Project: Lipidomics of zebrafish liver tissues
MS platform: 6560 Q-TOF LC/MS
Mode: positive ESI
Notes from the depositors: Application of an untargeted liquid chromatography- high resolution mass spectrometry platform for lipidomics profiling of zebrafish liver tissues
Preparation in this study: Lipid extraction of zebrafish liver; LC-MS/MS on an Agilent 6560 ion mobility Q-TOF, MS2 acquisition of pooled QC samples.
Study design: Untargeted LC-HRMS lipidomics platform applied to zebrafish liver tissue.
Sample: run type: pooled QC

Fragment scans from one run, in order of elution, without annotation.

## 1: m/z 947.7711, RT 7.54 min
```
(947.7657,1.000)
(619.4623,0.232)
(299.1985,0.198)
(261.2188,0.106)
```

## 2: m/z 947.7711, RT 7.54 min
```
(947.7577,1.000)
(97.0630,0.254)
```

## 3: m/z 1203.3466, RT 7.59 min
```
(281.0505,1.000)
(355.0693,0.922)
(429.0895,0.787)
(503.1042,0.486)
(430.0898,0.482)
(356.0679,0.366)
(369.1225,0.268)
(221.0838,0.262)
(295.1047,0.225)
(504.1069,0.221)
(341.0166,0.180)
(282.0502,0.177)
(222.0865,0.163)
(296.1019,0.100)
(357.0695,0.086)
(505.1069,0.082)
(342.0209,0.070)
(489.0507,0.059)
(652.1399,0.056)
(207.0316,0.046)
(415.0356,0.041)
(297.0955,0.041)
(416.0329,0.039)
(147.0672,0.037)
(1186.2971,0.034)
(490.0593,0.031)
(207.0575,0.025)
(281.9693,0.021)
```

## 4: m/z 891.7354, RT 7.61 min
```
(573.4902,1.000)
(621.4883,0.403)
(109.1029,0.298)
(547.4741,0.225)
(875.7111,0.215)
(595.4669,0.196)
(874.6873,0.191)
(623.4911,0.190)
(617.4582,0.145)
(95.0866,0.138)
(618.4879,0.105)
(335.2593,0.102)
(162.1336,0.095)
(548.2229,0.094)
(363.2663,0.091)
(600.5086,0.087)
(285.2182,0.086)
(261.2190,0.084)
(597.4869,0.083)
(283.2079,0.082)
(619.4771,0.073)
(594.5120,0.072)
(430.0871,0.071)
(281.0542,0.065)
(161.1303,0.058)
(604.9365,0.057)
(233.1878,0.054)
(185.1339,0.049)
```

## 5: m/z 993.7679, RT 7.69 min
```
(649.5192,1.000)
(629.3223,0.440)
(297.2190,0.439)
(67.0537,0.421)
(647.4980,0.236)
(385.2700,0.232)
(293.2225,0.218)
(223.1466,0.143)
(695.5050,0.096)
(976.7919,0.054)
```

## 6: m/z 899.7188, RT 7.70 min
```
(899.7137,1.000)
(263.2237,0.237)
(602.5182,0.206)
(184.0715,0.152)
(603.5347,0.123)
(524.4517,0.104)
(601.5067,0.085)
(207.2093,0.085)
(883.7604,0.075)
(347.3226,0.062)
(621.5229,0.049)
(600.4951,0.040)
```

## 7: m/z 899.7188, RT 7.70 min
```
(899.7119,1.000)
(604.5327,0.092)
(600.5110,0.070)
(769.6249,0.058)
```

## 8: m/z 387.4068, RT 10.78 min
```
(91.0543,1.000)
(296.3318,0.872)
(173.0951,0.177)
```

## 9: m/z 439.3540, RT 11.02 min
```
(89.0585,1.000)
(283.1739,0.875)
(423.3340,0.200)
(240.1481,0.137)
(139.1471,0.117)
(118.0188,0.040)
```

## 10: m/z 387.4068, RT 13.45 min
```
(91.0540,1.000)
(296.3313,0.817)
(296.6972,0.012)
```

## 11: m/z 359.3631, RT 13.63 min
```
(91.0542,1.000)
(268.3005,0.794)
(65.0373,0.039)
(72.0801,0.013)
```

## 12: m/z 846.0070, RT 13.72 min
```
(517.9858,1.000)
(186.9929,0.631)
(624.5020,0.569)
(682.0212,0.559)
(516.0103,0.554)
(273.9746,0.489)
(432.9991,0.484)
(681.0230,0.484)
(599.9892,0.373)
(270.0073,0.349)
(786.4368,0.307)
(764.0106,0.185)
(599.0253,0.096)
```

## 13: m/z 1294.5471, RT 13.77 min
```
(1007.0205,1.000)
(761.0186,0.541)
(516.0088,0.523)
(843.0180,0.521)
(515.0058,0.471)
(720.9949,0.444)
(925.0190,0.323)
(268.9960,0.305)
(680.0156,0.285)
(1089.0239,0.236)
(844.0176,0.215)
(679.0168,0.188)
(845.0338,0.165)
(762.0183,0.156)
(433.0104,0.107)
(1171.0231,0.105)
(993.5140,0.095)
(597.0070,0.081)
(1008.0170,0.081)
(967.0183,0.078)
(1090.0168,0.073)
(598.0081,0.055)
```
